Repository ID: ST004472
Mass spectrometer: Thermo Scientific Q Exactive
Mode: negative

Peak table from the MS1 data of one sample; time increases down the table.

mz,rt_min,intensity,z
786.999,6.91,4.5e4,-
89.043,6.94,1.5e5,-
167.998,6.94,1.4e5,-
213.052,6.94,1.1e5,-
149.998,6.94,4.5e4,-
657.999,6.94,4.3e4,-
325.008,6.94,4.1e4,-
92.034,6.96,4.1e5,-
140.923,6.96,4.4e4,-
121.032,6.98,2.2e5,-
211.036,6.98,1.1e5,-
159.025,6.98,4.3e4,-
213.017,6.98,4.2e4,-
328.168,7.01,6.6e4,-
242.078,7.01,5.2e4,-
217.030,7.01,4.9e4,-
695.000,7.01,4.4e4,-
219.140,7.03,1.3e5,-
117.038,7.03,6.4e4,-
89.035,7.03,4.7e4,-
221.139,7.03,4.4e4,-
153.059,7.03,4.0e4,-
179.035,7.05,1.2e5,-
165.056,7.08,1.1e5,-
107.050,7.08,4.3e4,-
220.031,7.10,3.6e5,-
296.617,7.10,1.6e5,-
295.609,7.10,1.3e5,-
91.030,7.10,1.1e5,-
218.934,7.13,1.4e5,-
135.020,7.13,1.4e5,-
220.929,7.13,4.4e4,-
149.024,7.15,2.3e5,-
391.070,7.15,1.3e5,-
241.030,7.15,1.1e5,-
327.181,7.15,8.4e4,-
223.038,7.15,5.3e4,-
393.067,7.15,4.3e4,-
127.897,7.17,2.8e5,-
167.035,7.17,1.1e5,-
311.104,7.17,1.1e5,-
243.046,7.17,8.8e4,-
312.088,7.17,6.7e4,-
215.070,7.17,5.7e4,-
122.025,7.17,5.6e4,-
243.027,7.17,4.8e4,-
164.035,7.17,4.4e4,-
206.082,7.20,4.5e5,-
192.067,7.20,4.2e5,-
252.054,7.20,3.1e5,-
165.078,7.20,2.4e5,-
514.284,7.20,2.1e5,-
172.088,7.20,1.4e5,-
216.078,7.20,1.2e5,-
254.052,7.20,1.1e5,-
136.862,7.20,6.6e4,-
693.669,7.20,6.0e4,-
134.866,7.22,3.0e5,-
136.863,7.22,2.4e5,-
188.035,7.22,1.7e5,-
224.165,7.22,1.6e5,-
596.496,7.22,1.5e5,-
678.997,7.22,9.1e4,-
675.668,7.22,8.1e4,-
137.083,7.22,7.2e4,-
160.051,7.22,6.0e4,-
271.041,7.22,4.7e4,-
178.051,7.24,1.7e5,-
147.066,7.24,1.1e5,-
356.483,7.24,6.6e4,-
626.991,7.24,5.6e4,-
349.996,7.24,4.8e4,-
233.045,7.24,4.8e4,-
542.494,7.27,1.4e5,-
624.995,7.27,1.3e5,-
142.918,7.27,1.3e5,-
140.922,7.27,1.3e5,-
594.499,7.27,9.9e4,-
872.009,7.27,9.2e4,-
784.004,7.27,9.0e4,-
768.001,7.27,7.7e4,-
447.984,7.27,6.3e4,-
197.884,7.27,4.7e4,-
620.002,7.27,4.6e4,-
112.914,7.27,4.4e4,-
837.755,7.27,4.1e4,-
251.115,7.27,4.0e4,-
837.008,7.29,2.1e5,-
623.996,7.29,2.0e5,-
277.478,7.29,1.7e5,-
513.995,7.29,1.7e5,-
783.671,7.29,1.6e5,-
519.986,7.29,1.6e5,-
621.999,7.29,1.4e5,-
659.997,7.29,1.1e5,-
588.660,7.29,1.1e5,-
835.010,7.29,1.0e5,-
695.666,7.29,8.0e4,-
729.336,7.29,7.9e4,-
586.663,7.29,7.3e4,-
486.495,7.29,7.2e4,-
604.997,7.29,7.0e4,-
944.677,7.29,7.0e4,3
927.673,7.29,6.5e4,-
929.006,7.29,5.4e4,-
235.049,7.29,5.3e4,-
535.655,7.29,5.2e4,-
350.995,7.29,5.0e4,-
764.007,7.29,4.4e4,-
730.002,7.31,1.4e5,-
141.029,7.31,1.3e5,-
143.027,7.31,1.2e5,-
70.965,7.31,1.2e5,-
640.333,7.31,1.1e5,-
462.324,7.31,9.7e4,-
87.999,7.31,9.2e4,-
545.490,7.31,9.2e4,-
946.009,7.31,8.9e4,1
874.672,7.31,8.4e4,-
802.670,7.31,8.3e4,-
143.970,7.31,7.9e4,-
194.065,7.31,7.0e4,-
567.997,7.31,6.6e4,-
942.014,7.31,6.2e4,-
782.007,7.31,5.5e4,-
785.668,7.34,1.0e5,-
803.336,7.34,8.7e4,-
141.973,7.34,8.7e4,-
194.976,7.34,8.2e4,-
657.999,7.34,6.8e4,-
942.679,7.34,5.9e4,-
661.994,7.34,5.9e4,-
442.659,7.34,5.4e4,-
196.063,7.36,9.1e4,-
72.963,7.36,8.8e4,-
572.989,7.36,7.2e4,-
732.664,7.36,5.8e4,-
424.991,7.36,5.3e4,-
392.984,7.36,5.0e4,-
979.346,7.36,4.9e4,-
447.319,7.39,1.2e5,-
782.340,7.39,1.1e5,-
329.981,7.39,9.5e4,-
676.334,7.39,9.1e4,-
330.980,7.39,8.7e4,-
254.971,7.39,6.5e4,-
335.125,7.39,6.0e4,-
196.064,7.41,8.1e4,-
129.940,7.41,6.9e4,-
516.658,7.43,2.2e5,3
482.654,7.43,1.1e5,-
190.054,7.43,1.1e5,-
834.677,7.43,8.8e4,-
278.477,7.43,8.4e4,-
871.344,7.43,7.6e4,-
675.002,7.43,7.3e4,-
108.029,7.43,5.7e4,-
331.475,7.43,5.5e4,-
500.322,7.46,4.5e5,-
408.988,7.46,4.4e5,-
491.488,7.46,3.8e5,1
836.009,7.46,2.7e5,-
515.327,7.46,2.3e5,-
481.988,7.46,1.7e5,-
622.998,7.46,1.7e5,-
598.493,7.46,1.5e5,1
178.949,7.46,1.3e5,-
463.655,7.46,1.3e5,-
659.331,7.46,1.2e5,-
570.993,7.46,1.2e5,-
459.994,7.46,1.2e5,-
730.668,7.46,1.1e5,-
541.495,7.46,1.1e5,-
568.995,7.46,1.1e5,-
433.492,7.46,1.0e5,-
660.663,7.46,9.9e4,-
196.973,7.46,9.9e4,-
554.656,7.46,9.7e4,-
698.661,7.46,9.3e4,-
678.330,7.46,8.9e4,-
786.334,7.46,8.2e4,-
606.328,7.46,7.8e4,-
839.502,7.46,7.8e4,1
928.340,7.46,7.3e4,-
249.978,7.46,7.1e4,-
440.482,7.46,6.8e4,-
691.339,7.46,6.6e4,-
982.008,7.46,6.3e4,-
728.670,7.46,6.2e4,-
870.677,7.46,5.2e4,-
890.010,7.46,5.2e4,-
540.496,7.46,4.7e4,-
593.500,7.46,4.1e4,-
411.983,7.48,4.4e5,1
490.490,7.48,4.2e5,-
695.333,7.48,4.1e5,1
695.998,7.48,3.9e5,1
110.917,7.48,3.8e5,-
146.967,7.48,3.6e5,-
437.486,7.48,3.5e5,-
302.981,7.48,3.4e5,-
693.336,7.48,3.4e5,-
496.993,7.48,2.5e5,-
276.480,7.48,2.3e5,-
553.325,7.48,2.2e5,-
434.491,7.48,2.1e5,-
838.671,7.48,2.1e5,-
428.985,7.48,2.0e5,-
496.328,7.48,2.0e5,-
480.657,7.48,2.0e5,-
300.984,7.48,1.9e5,-
274.483,7.48,1.9e5,-
551.328,7.48,1.9e5,-
784.337,7.48,1.8e5,-
839.337,7.48,1.7e5,-
481.323,7.48,1.6e5,-
595.497,7.48,1.6e5,-
785.002,7.48,1.6e5,-
514.661,7.48,1.6e5,3
543.492,7.48,1.5e5,-
518.655,7.48,1.4e5,3
553.990,7.48,1.4e5,-
835.343,7.48,1.4e5,-
944.012,7.48,1.3e5,-
70.927,7.48,1.3e5,-
410.652,7.48,1.3e5,-
569.994,7.48,1.2e5,-
544.491,7.48,1.2e5,-
587.329,7.48,1.1e5,-
87.946,7.48,9.8e4,-
72.923,7.48,9.5e4,-
874.006,7.48,9.4e4,-
621.000,7.48,9.1e4,-
499.989,7.48,8.9e4,-
834.011,7.48,8.6e4,-
605.662,7.48,8.0e4,-
781.009,7.48,8.0e4,-
639.666,7.48,7.3e4,-
800.007,7.48,7.0e4,-
183.999,7.48,6.5e4,-
891.005,7.48,6.4e4,-
468.980,7.48,6.3e4,-
495.662,7.48,6.1e4,-
944.510,7.48,6.0e4,-
837.673,7.48,5.7e4,-
112.999,7.48,4.8e4,-
622.665,7.48,4.5e4,-
247.981,7.48,4.4e4,-
603.665,7.48,4.2e4,-
799.342,7.48,4.0e4,-
840.003,7.51,2.2e5,1
551.993,7.51,2.1e5,-
380.489,7.51,2.0e5,-
446.653,7.51,1.8e5,-
597.494,7.51,1.7e5,-
429.651,7.51,1.6e5,-
307.974,7.51,1.5e5,-
479.991,7.51,1.4e5,-
801.338,7.51,1.2e5,-
872.675,7.51,1.0e5,-
164.035,7.51,1.0e5,-
502.319,7.51,9.9e4,-
764.672,7.51,9.5e4,-
837.507,7.51,8.5e4,-
657.334,7.51,7.2e4,-
980.012,7.51,6.7e4,-
533.659,7.51,6.2e4,-
731.001,7.51,5.8e4,-
478.660,7.51,5.5e4,-
679.660,7.51,5.2e4,-
981.342,7.51,5.1e4,-
639.001,7.51,5.0e4,-
502.984,7.51,4.9e4,-
464.486,7.51,4.7e4,-
511.999,7.51,4.6e4,-
198.062,7.51,4.3e4,-
462.489,7.51,4.3e4,-
275.481,7.53,2.8e5,-
385.482,7.53,2.3e5,-
426.323,7.53,2.0e5,-
640.998,7.53,1.3e5,-
550.662,7.53,1.3e5,-
176.952,7.53,1.0e5,-
642.995,7.53,8.6e4,-
498.657,7.53,8.2e4,-
943.013,7.53,6.9e4,3
781.674,7.53,6.4e4,-
980.677,7.53,6.1e4,-
379.491,7.53,5.9e4,-
131.035,7.53,5.3e4,-
555.322,7.53,5.2e4,-
233.950,7.53,4.9e4,-
331.979,7.53,4.7e4,-
804.666,7.53,4.3e4,-
918.507,7.53,4.1e4,-
332.478,7.55,3.9e5,-
252.973,7.55,3.4e5,-
435.489,7.55,3.3e5,-
426.988,7.55,3.1e5,-
427.654,7.55,3.1e5,-
352.989,7.55,2.9e5,-
445.322,7.55,2.7e5,-
837.340,7.55,2.5e5,-
552.659,7.55,2.4e5,-
836.674,7.55,2.4e5,-
438.485,7.55,2.4e5,-
697.330,7.55,2.1e5,-
326.487,7.55,1.9e5,-
443.990,7.55,1.8e5,-
406.991,7.55,1.5e5,-
333.477,7.55,1.4e5,-
658.666,7.55,1.3e5,-
405.992,7.55,1.3e5,-
840.669,7.55,1.3e5,-
458.995,7.55,1.3e5,-
425.657,7.55,1.2e5,-
413.980,7.55,1.2e5,-
766.004,7.55,1.2e5,-
677.665,7.55,1.1e5,-
786.999,7.55,1.1e5,-
479.326,7.55,1.1e5,-
731.999,7.55,1.0e5,-
328.983,7.55,9.6e4,-
411.318,7.55,9.5e4,-
765.338,7.55,9.5e4,-
276.932,7.55,9.3e4,-
767.335,7.55,9.2e4,-
443.325,7.55,8.9e4,-
464.320,7.55,8.8e4,-
800.673,7.55,8.7e4,-
802.004,7.55,8.6e4,-
201.967,7.55,8.4e4,-
768.666,7.55,8.1e4,-
658.000,7.55,7.8e4,-
571.991,7.55,7.8e4,-
195.890,7.55,7.7e4,-
483.320,7.55,7.6e4,-
231.953,7.55,7.4e4,-
835.508,7.55,7.1e4,-
549.996,7.55,7.1e4,-
694.334,7.55,7.0e4,-
180.947,7.55,6.8e4,-
392.318,7.55,6.4e4,-
193.894,7.55,6.3e4,-
232.925,7.55,6.1e4,-
463.488,7.55,5.8e4,-
607.659,7.55,5.6e4,-
465.652,7.55,5.1e4,-
229.956,7.55,4.4e4,-
839.669,7.55,4.3e4,-
489.491,7.58,4.5e5,-
384.483,7.58,4.2e5,-
694.002,7.58,3.6e5,1
488.492,7.58,3.4e5,-
696.664,7.58,3.2e5,-
500.987,7.58,2.7e5,-
428.320,7.58,2.7e5,-
445.987,7.58,2.5e5,-
444.656,7.58,2.3e5,-
487.494,7.58,2.1e5,-
692.670,7.58,2.0e5,-
783.006,7.58,1.7e5,-
676.999,7.58,1.7e5,-
439.483,7.58,1.4e5,-
360.977,7.58,1.4e5,-
304.978,7.58,1.3e5,-
408.655,7.58,1.3e5,-
386.480,7.58,1.2e5,-
409.321,7.58,1.2e5,-
766.669,7.58,1.1e5,-
625.993,7.58,1.1e5,-
692.005,7.58,1.1e5,-
731.333,7.58,1.1e5,-
430.316,7.58,1.0e5,-
875.337,7.58,9.7e4,-
587.994,7.58,9.5e4,-
926.344,7.58,9.0e4,-
838.504,7.58,8.7e4,-
873.340,7.58,8.3e4,-
836.508,7.58,8.2e4,-
643.661,7.58,8.1e4,-
391.653,7.58,8.0e4,-
804.001,7.58,8.0e4,-
355.484,7.58,7.4e4,-
925.012,7.58,6.9e4,-
604.330,7.58,6.7e4,-
357.482,7.58,6.5e4,-
927.008,7.58,6.4e4,-
841.334,7.58,6.2e4,-
358.480,7.58,5.0e4,-
198.970,7.58,4.9e4,-
836.757,7.58,4.0e4,-
329.093,7.60,1.6e5,-
359.979,7.60,1.4e5,-
222.077,7.60,1.3e5,-
641.663,7.60,1.3e5,-
642.329,7.60,1.2e5,-
606.993,7.60,8.1e4,-
519.321,7.60,7.3e4,-
786.001,7.60,6.3e4,-
